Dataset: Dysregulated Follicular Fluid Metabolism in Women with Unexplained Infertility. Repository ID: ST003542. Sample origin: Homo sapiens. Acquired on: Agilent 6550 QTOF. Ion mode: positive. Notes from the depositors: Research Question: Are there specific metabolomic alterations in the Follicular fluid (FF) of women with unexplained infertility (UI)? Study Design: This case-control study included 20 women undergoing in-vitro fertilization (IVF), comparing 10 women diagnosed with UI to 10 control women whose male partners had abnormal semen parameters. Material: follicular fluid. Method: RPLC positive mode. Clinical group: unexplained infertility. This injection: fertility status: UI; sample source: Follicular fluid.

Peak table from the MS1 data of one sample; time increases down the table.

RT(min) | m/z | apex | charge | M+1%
0.24 | 256.8169 | 4.1e2 | - | -
0.35 | 138.0205 | 5.9e2 | - | -
0.39 | 211.0836 | 6.4e2 | - | -
0.39 | 186.9980 | 6.2e2 | - | -
0.39 | 225.1440 | 5.4e2 | - | -
0.39 | 149.9970 | 3.7e2 | - | -
0.39 | 223.0903 | 3.7e2 | - | -
0.39 | 422.6741 | 3.0e2 | - | -
0.42 | 185.1261 | 7.4e2 | - | -
0.42 | 241.9531 | 4.3e2 | - | -
0.44 | 189.0165 | 8.7e2 | - | -
0.44 | 178.1037 | 4.3e2 | - | -
0.44 | 189.1227 | 3.7e2 | - | -
0.48 | 239.0116 | 6.6e2 | - | -
0.48 | 150.0546 | 5.3e2 | - | -
0.48 | 219.0166 | 5.0e2 | - | -
0.48 | 229.0617 | 4.8e2 | - | -
0.48 | 476.6140 | 3.8e2 | - | -
0.48 | 224.1240 | 3.0e2 | - | -
0.55 | 146.0678 | 1.3e3 | - | -
0.55 | 114.0619 | 9.3e2 | - | -
0.55 | 144.0583 | 5.5e2 | - | -
0.55 | 133.0616 | 4.5e2 | - | -
0.55 | 165.0160 | 4.3e2 | - | -
0.55 | 177.1246 | 4.2e2 | - | -
0.55 | 252.1060 | 3.9e2 | - | -
0.55 | 334.9063 | 3.5e2 | - | -
0.57 | 163.0703 | 6.9e2 | - | -
0.57 | 275.9772 | 4.7e2 | - | -
0.57 | 542.5857 | 4.0e2 | - | -
0.57 | 140.9605 | 3.8e2 | - | -
0.57 | 225.1066 | 3.8e2 | - | -
0.57 | 145.9981 | 3.6e2 | - | -
0.57 | 229.0083 | 3.6e2 | - | -
0.57 | 352.9533 | 2.8e2 | - | -
0.59 | 143.0356 | 9.9e2 | - | -
0.59 | 133.9827 | 8.1e2 | - | -
0.59 | 157.0942 | 4.8e2 | - | -
0.59 | 233.0384 | 4.3e2 | - | -
0.59 | 366.3672 | 3.7e2 | - | -
0.62 | 300.9594 | 5.5e2 | - | -
0.62 | 241.9522 | 4.7e2 | - | -
0.62 | 215.9640 | 4.0e2 | - | -
0.62 | 277.9721 | 3.7e2 | - | -
0.64 | 120.0891 | 1.1e3 | - | -
0.64 | 134.0602 | 5.5e2 | - | -
0.64 | 219.0949 | 4.6e2 | - | -
0.64 | 225.1804 | 4.2e2 | - | -
0.64 | 296.2537 | 4.0e2 | - | -
0.64 | 214.0124 | 3.8e2 | - | -
0.66 | 153.0637 | 9.1e2 | - | -
0.66 | 149.0328 | 5.7e2 | - | -
0.66 | 223.1279 | 3.9e2 | - | -
0.66 | 214.0471 | 3.9e2 | - | -
0.66 | 105.0320 | 3.0e2 | - | -
0.74 | 125.0674 | 8.9e2 | - | -
0.74 | 171.0583 | 7.1e2 | - | -
0.74 | 172.1661 | 6.0e2 | - | -
0.74 | 164.0418 | 4.4e2 | - | -
0.74 | 420.6528 | 3.9e2 | - | -
0.74 | 216.0237 | 3.8e2 | - | -
0.74 | 259.1111 | 3.7e2 | - | -
0.74 | 482.6307 | 3.4e2 | - | -
0.74 | 274.0082 | 3.1e2 | - | -
0.76 | 201.0000 | 5.3e2 | - | -
0.76 | 302.8241 | 5.1e2 | - | -
0.76 | 211.1295 | 4.6e2 | - | -
0.76 | 135.0108 | 4.4e2 | - | -
0.76 | 183.1341 | 3.0e2 | - | -
0.79 | 157.0493 | 7.6e2 | - | -
0.79 | 231.0500 | 5.7e2 | - | -
0.79 | 259.0533 | 5.6e2 | - | -
0.79 | 197.0760 | 5.6e2 | - | -
0.79 | 223.0905 | 5.0e2 | - | -
0.79 | 178.1050 | 4.8e2 | - | -
0.79 | 157.9670 | 4.6e2 | - | -
0.79 | 101.0312 | 4.5e2 | - | -
0.79 | 148.0936 | 4.3e2 | - | -
0.79 | 171.0975 | 4.2e2 | - | -
0.79 | 212.0666 | 3.9e2 | - | -
0.81 | 305.1691 | 5.0e2 | - | -
0.81 | 131.0485 | 4.7e2 | - | -
0.81 | 253.1039 | 4.2e2 | - | -
0.81 | 237.1078 | 4.0e2 | - | -
0.81 | 267.1193 | 3.8e2 | - | -
0.82 | 165.0623 | 7.6e2 | - | -
0.82 | 190.0663 | 5.5e2 | - | -
0.82 | 248.9809 | 4.4e2 | - | -
0.82 | 297.0866 | 3.2e2 | - | -
0.86 | 207.1343 | 5.3e2 | - | -
0.86 | 225.1081 | 5.0e2 | - | -
0.86 | 518.4863 | 3.2e2 | - | -
0.92 | 115.0740 | 8.7e2 | - | -
0.92 | 195.0976 | 7.6e2 | - | -
0.92 | 166.0837 | 3.9e2 | - | -
0.92 | 131.1594 | 3.9e2 | - | -
0.92 | 255.2283 | 3.5e2 | - | -
0.92 | 360.8641 | 3.0e2 | - | -
0.97 | 115.0049 | 2.6e4 | - | -
0.97 | 148.9425 | 2.4e4 | - | -
0.97 | 177.0303 | 2.0e4 | - | -
0.97 | 139.9855 | 2.0e4 | - | -
0.97 | 131.9272 | 1.6e4 | - | -
0.97 | 199.9974 | 1.5e4 | - | -
0.97 | 172.0025 | 1.3e4 | - | -
0.97 | 143.9962 | 1.3e4 | - | -
0.97 | 119.0474 | 1.3e4 | - | -
0.97 | 154.9871 | 1.1e4 | - | -
0.97 | 125.9838 | 1.0e4 | - | -
0.97 | 159.9674 | 1.0e4 | - | -
0.97 | 136.5631 | 9.3e3 | - | -
0.97 | 112.9760 | 9.3e3 | - | -
0.97 | 119.5660 | 9.2e3 | - | -
0.97 | 169.9870 | 9.2e3 | - | -
0.97 | 128.0720 | 8.6e3 | - | -
0.97 | 182.9825 | 8.0e3 | - | -
0.97 | 142.0468 | 5.5e3 | - | -
0.97 | 286.9303 | 1.6e3 | - | -
0.97 | 102.9469 | 1.3e3 | - | -
0.97 | 284.9331 | 1.3e3 | - | -
1.05 | 172.0552 | 2.5e4 | - | -
1.05 | 157.0681 | 2.4e4 | - | -
1.05 | 189.9684 | 2.1e4 | - | -
1.05 | 128.0213 | 1.9e4 | - | -
1.05 | 129.0194 | 1.9e4 | - | -
1.05 | 168.0480 | 1.9e4 | - | -
1.05 | 184.0247 | 1.1e4 | - | -
1.05 | 172.9530 | 9.2e3 | - | -
1.05 | 114.0144 | 9.1e3 | - | -
1.05 | 206.9835 | 9.1e3 | - | -
1.05 | 240.0826 | 9.0e3 | - | -
1.05 | 157.0144 | 8.9e3 | - | -
1.05 | 171.0169 | 8.7e3 | - | -
1.05 | 191.9657 | 6.5e3 | - | -
1.05 | 141.0373 | 6.3e3 | - | -
1.05 | 155.0392 | 5.2e3 | - | -
1.05 | 199.0793 | 4.6e3 | - | -
1.05 | 174.0528 | 3.9e3 | - | -
1.05 | 235.0727 | 2.7e3 | - | -
1.09 | 326.1387 | 2.6e4 | - | -
1.09 | 164.9271 | 9.2e3 | - | -
1.09 | 144.0628 | 8.7e3 | - | -
1.09 | 323.1399 | 7.8e3 | - | -
1.09 | 527.1517 | 6.9e3 | - | -
1.09 | 114.0529 | 4.9e3 | - | -
1.09 | 423.0595 | 3.6e3 | - | -
1.15 | 467.1806 | 2.6e4 | - | -
1.15 | 219.0435 | 2.4e4 | - | -
1.15 | 219.0230 | 2.2e4 | - | -
1.15 | 173.0889 | 2.0e4 | - | -
1.15 | 429.1309 | 2.0e4 | - | -
1.15 | 449.1698 | 1.8e4 | - | -
1.15 | 178.9897 | 1.7e4 | - | -
1.15 | 176.0888 | 1.4e4 | - | -
1.15 | 241.0256 | 1.1e4 | - | -
1.15 | 316.1346 | 1.1e4 | - | -
1.15 | 347.0910 | 9.9e3 | - | -
1.15 | 337.1050 | 9.7e3 | - | -
1.15 | 189.0706 | 8.7e3 | - | -
1.15 | 335.0897 | 8.5e3 | - | -
1.15 | 237.0308 | 8.0e3 | - | -
1.15 | 451.1852 | 8.0e3 | - | -
1.15 | 246.0916 | 7.5e3 | - | -
1.15 | 206.0985 | 7.2e3 | - | -
1.15 | 215.0491 | 6.6e3 | - | -
1.15 | 303.0641 | 4.7e3 | - | -
1.15 | 289.0843 | 4.0e3 | - | -
1.15 | 356.1495 | 3.6e3 | - | -
1.15 | 191.0364 | 3.6e3 | - | -
1.15 | 155.0787 | 3.5e3 | - | -
1.15 | 319.0588 | 3.5e3 | - | -
1.15 | 216.0825 | 3.2e3 | - | -
1.15 | 145.0456 | 2.6e3 | - | -
1.15 | 304.0970 | 2.5e3 | - | -
1.15 | 409.1752 | 2.3e3 | - | -
1.21 | 289.1347 | 2.3e4 | - | -
1.21 | 517.1249 | 2.1e4 | - | -
1.21 | 287.1193 | 1.8e4 | - | -
1.21 | 330.1289 | 1.7e4 | - | -
1.21 | 300.1398 | 1.7e4 | - | -
1.21 | 286.0876 | 1.6e4 | - | -
1.21 | 212.0499 | 1.5e4 | - | -
1.21 | 156.0732 | 1.2e4 | - | -
1.21 | 299.0393 | 1.2e4 | - | -
1.21 | 220.1140 | 1.1e4 | - | -
1.21 | 163.0739 | 1.1e4 | - | -
1.21 | 393.1304 | 1.0e4 | - | -
1.21 | 383.0890 | 9.8e3 | - | -
1.21 | 231.0805 | 9.7e3 | - | -
1.21 | 238.1244 | 8.3e3 | - | -
1.21 | 434.1741 | 8.0e3 | - | -
1.21 | 175.1405 | 8.0e3 | - | -
1.21 | 363.1701 | 7.9e3 | - | -
1.21 | 234.0930 | 7.2e3 | - | -
1.21 | 310.0856 | 7.2e3 | - | -
1.21 | 106.0843 | 6.4e3 | - | -
1.21 | 274.0868 | 5.6e3 | - | -
1.21 | 419.1593 | 5.4e3 | - | -
1.21 | 250.1246 | 5.3e3 | - | -
1.21 | 228.0834 | 4.2e3 | - | -
